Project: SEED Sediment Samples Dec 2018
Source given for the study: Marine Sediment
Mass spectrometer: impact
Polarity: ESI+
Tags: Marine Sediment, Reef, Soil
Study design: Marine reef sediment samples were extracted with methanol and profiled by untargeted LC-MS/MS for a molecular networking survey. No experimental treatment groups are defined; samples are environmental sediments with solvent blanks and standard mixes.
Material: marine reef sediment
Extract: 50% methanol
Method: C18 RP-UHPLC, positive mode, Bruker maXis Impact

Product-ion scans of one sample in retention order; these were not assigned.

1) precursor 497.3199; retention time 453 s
90.9761  6 | 128.9517  4 | 158.9647  4 | 226.9473  4 | 497.3191  100

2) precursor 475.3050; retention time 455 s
103.0760  4 | 200.9530  5 | 475.3051  100

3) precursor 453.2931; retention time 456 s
453.2920  100

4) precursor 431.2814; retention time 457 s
90.9735  15 | 158.9639  16 | 431.2799  100

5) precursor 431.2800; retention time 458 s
90.9780  30 | 158.9641  44 | 311.2941  15 | 429.3170  12 | 431.2791  100

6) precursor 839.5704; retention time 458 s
158.9632  2 | 226.9473  2 | 839.5705  100

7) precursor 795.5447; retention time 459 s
200.9495  1 | 795.5444  100

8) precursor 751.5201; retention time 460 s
216.9246  1 | 751.5181  100

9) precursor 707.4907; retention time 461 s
707.4916  100 | 707.6093  1

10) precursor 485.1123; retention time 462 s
90.9789  4 | 485.1136  100

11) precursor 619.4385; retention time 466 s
269.9381  1 | 289.9417  1 | 290.9287  1 | 291.9392  1 | 311.9479  1 | 331.9545  2 | 333.9517  1 | 351.9602  2 | 352.9431  1 | 353.9561  1 | 373.9666  1 | 393.9701  4 | 413.9766  3 | 415.9718  3 | 455.9854  4 | 457.9862  1 | 475.9920  5 | 477.9885  7 | 540.0052  21 | 541.0073  2 | 558.0161  6 | 619.4395  100

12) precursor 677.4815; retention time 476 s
158.9649  2 | 200.9515  12 | 216.9251  4 | 336.9307  2 | 393.3041  2 | 677.4813  100

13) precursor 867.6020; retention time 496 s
158.9609  6 | 174.9535  2 | 200.9523  2 | 216.9192  2 | 226.9524  4 | 336.9329  2 | 867.6025  100

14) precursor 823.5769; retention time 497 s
158.9652  1 | 200.9495  1 | 216.9238  1 | 226.9487  2 | 354.8961  1 | 823.5768  100

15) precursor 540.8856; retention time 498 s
200.9503  100 | 256.2599  12 | 284.2902  14 | 287.1441  13

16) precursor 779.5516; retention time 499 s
174.9531  1 | 200.9519  1 | 226.9488  1 | 301.2139  1 | 309.2774  1 | 368.8912  1 | 779.5491  100

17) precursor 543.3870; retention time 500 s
158.9640  2 | 200.9520  13 | 311.2979  2 | 540.5239  3 | 543.3875  100

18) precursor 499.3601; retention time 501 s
90.9762  3 | 158.9635  13 | 226.9485  4 | 227.9543  2 | 499.3593  100

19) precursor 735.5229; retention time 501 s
200.9510  1 | 226.9511  1 | 735.5229  100

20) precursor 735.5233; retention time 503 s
200.9502  10 | 226.9514  7 | 326.9002  4 | 394.8799  5 | 735.5204  100

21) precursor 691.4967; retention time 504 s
128.9545  1 | 216.9239  1 | 218.9246  1 | 226.9522  5 | 691.4962  100

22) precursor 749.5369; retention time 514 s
158.9644  10 | 200.9540  8 | 216.9257  9 | 226.9498  17 | 272.8669  4 | 348.9161  4 | 749.5408  100

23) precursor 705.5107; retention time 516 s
90.9754  3 | 158.9631  8 | 174.9509  4 | 200.9542  4 | 226.9505  28 | 232.9104  4 | 362.9221  4 | 705.5139  100

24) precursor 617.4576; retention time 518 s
125.9913  5 | 158.9630  4 | 200.9524  4 | 269.9338  5 | 289.9442  7 | 311.9487  4 | 329.9562  6 | 331.9543  8 | 332.9408  4 | 351.9587  6 | 352.9444  4 | 393.9728  26 | 413.9753  15 | 415.9725  16 | 455.9874  12 | 457.9856  7 | 475.9933  23 | 477.9901  34 | 540.0064  91 | 541.0032  4 | 558.0153  28 | 617.4599  100

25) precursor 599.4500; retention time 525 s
158.9641  5 | 190.9244  2 | 200.9529  22 | 226.9522  2 | 311.2969  2 | 312.3273  3 | 326.8998  2 | 596.5943  4 | 597.5818  2 | 599.4490  100

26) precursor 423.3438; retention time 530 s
90.9765  22 | 158.9616  19 | 184.8871  16 | 216.9200  9 | 421.2001  5 | 423.3455  100

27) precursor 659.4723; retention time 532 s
200.9533  5 | 216.9223  4 | 252.8749  7 | 320.8641  7 | 659.4707  100

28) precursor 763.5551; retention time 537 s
90.9760  2 | 158.9661  6 | 200.9520  4 | 216.9238  4 | 218.9220  4 | 226.9516  14 | 352.8969  3 | 362.9208  2 | 420.8871  3 | 488.8041  2 | 763.5540  100

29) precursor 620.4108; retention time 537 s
125.9929  4 | 158.9626  4 | 289.9422  5 | 290.9247  7 | 291.9422  5 | 309.9495  4 | 331.9539  15 | 351.9594  6 | 353.9542  4 | 373.9630  6 | 393.9711  22 | 413.9751  13 | 415.9754  12 | 455.9849  23 | 457.9832  7 | 475.9935  20 | 477.9895  46 | 478.9895  5 | 540.0069  100 | 541.0106  12 | 558.0158  34 | 620.4098  15

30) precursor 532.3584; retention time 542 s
90.9761  6 | 158.9634  12 | 184.8867  7 | 200.9521  27 | 226.9471  12 | 252.8812  8 | 529.3564  5 | 532.3594  100
